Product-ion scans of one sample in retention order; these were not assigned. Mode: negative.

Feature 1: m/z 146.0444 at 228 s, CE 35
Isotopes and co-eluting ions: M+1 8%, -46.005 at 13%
**+++, over 33%** 57.0332 59.0123 60.0157 70.0283 85.0280 87.0074 129.0179

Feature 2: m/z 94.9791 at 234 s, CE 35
**+++, over 33%** 76.9685 94.9791

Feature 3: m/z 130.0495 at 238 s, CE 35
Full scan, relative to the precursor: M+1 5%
**+++, over 33%** 88.0390
**++, 8 to 33%** 58.0284 130.0496

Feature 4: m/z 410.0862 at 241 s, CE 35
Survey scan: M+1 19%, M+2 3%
**+++, over 33%** 166.0166

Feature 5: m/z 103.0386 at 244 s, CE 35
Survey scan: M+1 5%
**+++, over 33%** 59.0124 73.0280
**++, 8 to 33%** 103.0386
**+, up to 8%** 57.0332

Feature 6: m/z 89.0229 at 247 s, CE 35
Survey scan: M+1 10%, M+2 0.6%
**+++, over 33%** 89.0230
**+, up to 8%** 71.0125 87.0073

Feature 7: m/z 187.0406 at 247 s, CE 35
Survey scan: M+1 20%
**+++, over 33%** 115.0193 187.0405
**+, up to 8%** 71.0124 116.0226

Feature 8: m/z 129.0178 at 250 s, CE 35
**+++, over 33%** 58.9924 67.0174 68.9942 88.0390
**++, 8 to 33%** 57.0332 58.0283 85.0281 89.0228
**+, up to 8%** 129.0167

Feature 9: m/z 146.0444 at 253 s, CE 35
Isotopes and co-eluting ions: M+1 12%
**+++, over 33%** 102.0545 146.0445
**++, 8 to 33%** 58.0283 59.0124 71.0125 74.0231 84.0440 87.0073
**+, up to 8%** 61.0149 129.0181

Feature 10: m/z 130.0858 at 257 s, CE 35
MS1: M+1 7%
**+++, over 33%** 130.0859
**+, up to 8%** 58.0284 88.0389

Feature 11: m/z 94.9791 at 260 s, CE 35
**+++, over 33%** 76.9685 94.9791

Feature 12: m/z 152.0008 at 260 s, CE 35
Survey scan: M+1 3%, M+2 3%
**+++, over 33%** 152.0009
**++, 8 to 33%** 79.9558 106.9793
**+, up to 8%** 80.9637 88.0390

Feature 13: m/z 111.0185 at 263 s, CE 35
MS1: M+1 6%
**+++, over 33%** 111.0185
**+, up to 8%** 74.1064 83.0122 83.0234

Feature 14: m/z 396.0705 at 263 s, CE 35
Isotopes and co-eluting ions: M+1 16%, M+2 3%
**+++, over 33%** 152.0009

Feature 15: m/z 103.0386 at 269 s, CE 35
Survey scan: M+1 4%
**+++, over 33%** 73.0280
**++, 8 to 33%** 59.0236 103.0385
**+, up to 8%** 57.0332 59.0125

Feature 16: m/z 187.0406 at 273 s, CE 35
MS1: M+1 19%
**+++, over 33%** 115.0194 187.0405
**+, up to 8%** 71.0124 116.0228 125.0705 127.0498 145.0606

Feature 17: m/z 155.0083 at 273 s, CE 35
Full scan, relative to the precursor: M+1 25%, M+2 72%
**+++, over 33%** 111.0185
**++, 8 to 33%** 112.0219

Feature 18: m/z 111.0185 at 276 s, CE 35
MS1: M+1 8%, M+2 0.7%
**+++, over 33%** 68.9942
**++, 8 to 33%** 89.9862 91.2425 96.0074
**+, up to 8%** 55.8572 56.4909 62.3483

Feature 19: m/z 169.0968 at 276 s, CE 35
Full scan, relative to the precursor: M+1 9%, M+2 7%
**+++, over 33%** 169.0969
**++, 8 to 33%** 94.9791 130.0857
**+, up to 8%** 71.0123 79.9556 125.0955

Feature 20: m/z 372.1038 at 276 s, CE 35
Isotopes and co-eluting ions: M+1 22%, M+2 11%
**+++, over 33%** 128.0338

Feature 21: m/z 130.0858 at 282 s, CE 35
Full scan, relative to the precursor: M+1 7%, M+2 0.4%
**+++, over 33%** 130.0858
**+, up to 8%** 130.0400 130.0480 130.1188 130.1289

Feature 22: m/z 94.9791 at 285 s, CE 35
**+++, over 33%** 76.9685 94.9791

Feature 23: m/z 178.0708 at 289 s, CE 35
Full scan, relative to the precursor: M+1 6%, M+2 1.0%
**+++, over 33%** 60.9917
**+, up to 8%** 116.0703

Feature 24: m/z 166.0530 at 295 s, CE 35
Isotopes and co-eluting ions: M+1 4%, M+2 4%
**+++, over 33%** 79.9558 166.0529
**+, up to 8%** 68.9943 80.9637

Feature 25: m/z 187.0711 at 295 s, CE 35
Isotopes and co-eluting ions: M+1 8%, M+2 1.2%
**+++, over 33%** 58.0284 125.0705 127.0498 145.0604
**++, 8 to 33%** 101.0705 128.0338 143.0809 169.0603 187.0710
**+, up to 8%** 115.0193 148.0424

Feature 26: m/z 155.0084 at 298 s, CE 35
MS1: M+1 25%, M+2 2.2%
**+++, over 33%** 111.0185
**++, 8 to 33%** 112.0220

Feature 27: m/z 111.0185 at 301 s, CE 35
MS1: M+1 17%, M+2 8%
**+++, over 33%** 83.0124 111.0187
**+, up to 8%** 55.0175 66.0396

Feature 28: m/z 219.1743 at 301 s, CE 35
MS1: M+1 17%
**+++, over 33%** 219.1746
**+, up to 8%** 131.0446

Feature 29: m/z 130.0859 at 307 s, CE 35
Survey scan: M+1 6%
**+++, over 33%** 130.0859
**+, up to 8%** 68.0205

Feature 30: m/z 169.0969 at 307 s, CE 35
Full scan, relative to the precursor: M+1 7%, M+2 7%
**+++, over 33%** 169.0969
**++, 8 to 33%** 125.0963
**+, up to 8%** 55.9367 65.9465 71.0123 82.0283 142.1220

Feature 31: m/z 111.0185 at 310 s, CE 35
**+++, over 33%** 68.9943
**++, 8 to 33%** 58.4032 76.2310 76.2864 82.8056

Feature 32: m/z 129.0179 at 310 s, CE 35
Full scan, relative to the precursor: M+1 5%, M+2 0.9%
**+++, over 33%** 57.0332 58.9924 67.0175 68.9943
**++, 8 to 33%** 85.0280
**+, up to 8%** 55.0175 71.0123 83.0124 99.0072 129.0178

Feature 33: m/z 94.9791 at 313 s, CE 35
**+++, over 33%** 76.9685 94.9791

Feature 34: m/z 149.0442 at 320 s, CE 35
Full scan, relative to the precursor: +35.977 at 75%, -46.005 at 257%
**+++, over 33%** 108.0189
**++, 8 to 33%** 50.6416 51.7193 62.0465 68.7020 73.6805 84.3441 88.2600

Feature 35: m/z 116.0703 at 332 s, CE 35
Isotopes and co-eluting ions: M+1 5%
**+++, over 33%** 116.0703
**+, up to 8%** 59.0124 60.9917 73.0277

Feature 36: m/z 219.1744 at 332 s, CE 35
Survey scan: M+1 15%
**+++, over 33%** 219.1745
**+, up to 8%** 84.0439 96.0440

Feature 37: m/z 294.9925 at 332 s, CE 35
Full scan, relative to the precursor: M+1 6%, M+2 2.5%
**+++, over 33%** 111.0073 120.9756 138.9860 155.0144 188.9852 232.9923
**++, 8 to 33%** 83.0124 129.0178 144.9952
**+, up to 8%** 117.0006 160.9902 170.9917 189.0010

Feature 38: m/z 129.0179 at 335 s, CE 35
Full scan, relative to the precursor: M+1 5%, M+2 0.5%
**+++, over 33%** 57.0332 67.0175
**++, 8 to 33%** 58.9925 68.9943 85.0281 129.0177
**+, up to 8%** 83.0122

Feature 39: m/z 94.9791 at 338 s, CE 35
**+++, over 33%** 76.9685 94.9791

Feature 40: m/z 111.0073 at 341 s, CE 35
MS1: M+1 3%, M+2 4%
**+++, over 33%** 68.9943
**++, 8 to 33%** 60.0799 94.9786 98.9356 104.0774

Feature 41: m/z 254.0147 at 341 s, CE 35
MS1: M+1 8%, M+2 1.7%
**+++, over 33%** 61.9869
**++, 8 to 33%** 192.0320
**+, up to 8%** 80.9636 136.0059 162.0217 178.0168

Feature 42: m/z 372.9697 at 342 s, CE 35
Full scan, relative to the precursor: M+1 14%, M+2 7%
**+++, over 33%** 129.0178 198.9531 199.0365
**++, 8 to 33%** 57.0331 62.9627 85.0280 216.9641
**+, up to 8%** 67.0175 111.0072 180.9431 266.9799

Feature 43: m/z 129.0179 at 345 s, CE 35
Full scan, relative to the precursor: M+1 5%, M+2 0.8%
**+++, over 33%** 88.0390
**+, up to 8%** 70.0284 87.0437 102.0184

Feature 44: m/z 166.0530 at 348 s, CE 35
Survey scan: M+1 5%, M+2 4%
**+++, over 33%** 79.9558 166.0530
**+, up to 8%** 68.9943 80.9638

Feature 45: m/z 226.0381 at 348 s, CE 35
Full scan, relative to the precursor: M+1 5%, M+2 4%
**+++, over 33%** 166.0166
**++, 8 to 33%** 79.9557 80.9637
**+, up to 8%** 226.0374

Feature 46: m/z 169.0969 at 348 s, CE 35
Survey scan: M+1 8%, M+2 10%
**+++, over 33%** 169.0968
**++, 8 to 33%** 71.0124
**+, up to 8%** 55.9182 68.0127 77.9405 125.0959 152.0533

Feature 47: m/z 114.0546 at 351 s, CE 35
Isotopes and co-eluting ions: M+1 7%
**+++, over 33%** 114.0546
**+, up to 8%** 66.0334 71.0123 86.0233

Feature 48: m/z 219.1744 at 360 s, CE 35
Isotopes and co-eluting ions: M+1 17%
**+++, over 33%** 219.1745
**+, up to 8%** 114.0545 118.0495 135.0285

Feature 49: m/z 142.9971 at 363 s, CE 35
**+++, over 33%** 56.9944 71.0125
**++, 8 to 33%** 58.0284 60.9918 74.0235 83.0123 83.0488 87.0077 88.0390 100.9842 101.0592 101.0708 102.0551 103.0500 115.0027 127.0494

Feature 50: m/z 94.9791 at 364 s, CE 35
**+++, over 33%** 76.9686 94.9791

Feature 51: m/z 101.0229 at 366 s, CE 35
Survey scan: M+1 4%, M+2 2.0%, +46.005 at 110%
**+++, over 33%** 56.9944 60.9917
**+, up to 8%** 99.0412

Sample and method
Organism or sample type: Mus musculus
MS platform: Thermo Q Exactive Orbitrap
Preparation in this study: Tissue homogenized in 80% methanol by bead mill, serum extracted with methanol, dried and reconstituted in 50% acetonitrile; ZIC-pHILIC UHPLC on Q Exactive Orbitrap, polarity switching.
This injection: time: embryonic day 15; treatment: 13C-glucose infusion of dam for 3 hours; health: diabetic pregnancy (hyperglycemic); material: fetal brain; genotype: Akita diabetic dam
Dataset: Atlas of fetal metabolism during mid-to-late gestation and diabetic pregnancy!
